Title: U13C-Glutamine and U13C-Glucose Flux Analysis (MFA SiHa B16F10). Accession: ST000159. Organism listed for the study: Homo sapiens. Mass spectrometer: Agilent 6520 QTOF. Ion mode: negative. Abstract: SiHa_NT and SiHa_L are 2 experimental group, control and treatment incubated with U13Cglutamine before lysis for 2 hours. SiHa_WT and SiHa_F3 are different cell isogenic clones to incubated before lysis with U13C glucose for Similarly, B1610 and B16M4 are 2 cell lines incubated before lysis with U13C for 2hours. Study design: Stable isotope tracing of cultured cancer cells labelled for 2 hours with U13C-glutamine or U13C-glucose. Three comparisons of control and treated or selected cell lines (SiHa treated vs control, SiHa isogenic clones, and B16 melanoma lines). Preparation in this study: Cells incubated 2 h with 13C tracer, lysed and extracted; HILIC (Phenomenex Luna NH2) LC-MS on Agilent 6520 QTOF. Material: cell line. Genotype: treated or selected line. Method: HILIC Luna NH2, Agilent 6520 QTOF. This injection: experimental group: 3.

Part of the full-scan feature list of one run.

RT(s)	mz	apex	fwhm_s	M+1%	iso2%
643	210.926	1.0e3	36	-	-
644	280.134	1.8e3	20	47	-
644	275.106	1.6e3	33	-	-
644	203.068	1.5e3	17	-	-
644	331.108	1.2e3	21	-	-
644	261.057	1.1e3	15	-	-
645	168.027	1.3e3	22	-	-
645	336.897	1.2e3	28	-	-
646	325.031	1.6e3	30	-	-
647	274.052	1.6e3	33	-	-
648	174.956	2.2e3	53	-	-
648	177.042	1.9e3	37	-	-
649	221.057	1.1e3	13	-	-
651	173.957	2.4e3	68	-	-
653	253.021	1.1e3	8	-	-
654	272.112	2.0e3	15	-	-
655	286.907	1.4e3	22	-	-
655	233.045	1.3e3	30	-	-
655	174.058	1.1e3	12	-	-
656	122.968	1.8e3	19	-	-
656	155.946	1.6e3	60	-	-
656	138.942	1.3e3	26	-	-
658	134.972	1.7e3	14	-	-
658	282.009	1.1e3	13	-	-
659	289.063	1.8e3	32	-	-
659	465.165	1.1e3	16	-	-
660	98.952	1.9e3	22	-	-
661	152.937	1.1e3	26	-	-
662	156.952	2.3e3	29	-	-
662	331.268	1.3e3	51	-	-
662	258.046	1.1e3	8	-	-
662	230.921	1.0e3	21	-	-
663	257.048	2.4e3	73	-	-
663	177.983	1.4e3	11	-	-
663	249.029	1.3e3	11	-	-
663	352.859	1.3e3	32	-	-
664	336.908	1.9e3	11	-	-
664	236.064	1.6e3	16	-	-
664	334.895	1.1e3	15	-	-
665	254.908	1.5e3	26	-	-
665	289.068	1.4e3	10	-	-
666	294.901	1.9e3	20	-	-
666	336.905	1.5e3	14	-	-
666	292.891	1.3e3	50	-	-
666	180.953	1.3e3	12	-	-
666	310.926	1.1e3	7	-	-
666	222.934	1.0e3	25	-	-
668	274.127	2.2e3	21	-	-
668	228.931	1.6e3	18	-	-
668	436.869	1.0e3	21	-	-
669	418.911	1.5e3	16	-	-
669	164.973	1.0e3	9	-	-
670	247.037	2.8e3	5	-	-
670	321.130	1.7e3	41	-	-
671	238.082	1.4e3	6	-	-
671	380.932	1.1e3	16	-	-
672	270.942	2.3e3	28	-	-
672	136.034	2.2e3	29	-	-
673	146.038	1.9e3	6	-	-
673	302.948	1.3e3	18	-	-
674	174.057	1.0e3	13	-	-
675	217.101	1.8e3	17	-	-
675	307.114	1.6e3	33	-	-
675	444.962	1.4e3	9	-	-
675	227.201	1.3e3	27	-	-
675	138.036	1.2e3	19	-	-
675	396.956	1.2e3	5	-	-
677	330.989	1.4e3	9	-	-
677	339.046	1.0e3	42	-	-
678	462.916	1.5e3	8	-	-
678	157.123	1.4e3	75	-	-
678	155.061	1.3e3	15	-	-
678	238.959	1.0e3	26	-	-
679	120.036	1.2e3	23	-	-
680	320.082	1.4e3	27	-	-
681	217.102	2.0e3	19	-	-
681	90.020	1.3e3	22	-	-
681	236.065	1.2e3	48	-	-
681	392.937	1.0e3	46	-	-
682	402.086	1.0e3	15	-	-
683	336.960	1.7e3	53	-	-
683	402.995	1.2e3	17	-	-
684	221.053	1.8e3	25	-	-
685	298.101	3.2e3	29	-	-
685	118.969	1.6e3	62	-	-
685	289.066	1.6e3	21	-	-
686	552.030	1.3e3	10	-	-
686	156.948	1.3e3	11	-	-
687	302.948	1.3e3	30	-	-
687	304.940	1.3e3	32	-	-
688	522.935	2.9e3	24	-	-
688	247.985	1.5e3	25	-	-
688	734.864	1.3e3	14	-	-
689	396.970	1.5e3	9	-	-
689	380.104	1.4e3	27	-	-
689	610.937	1.0e3	11	-	-
690	652.872	1.1e3	20	-	-
691	550.940	1.6e3	21	-	-
691	622.875	1.1e3	11	-	-
691	600.234	1.0e3	60	47	-
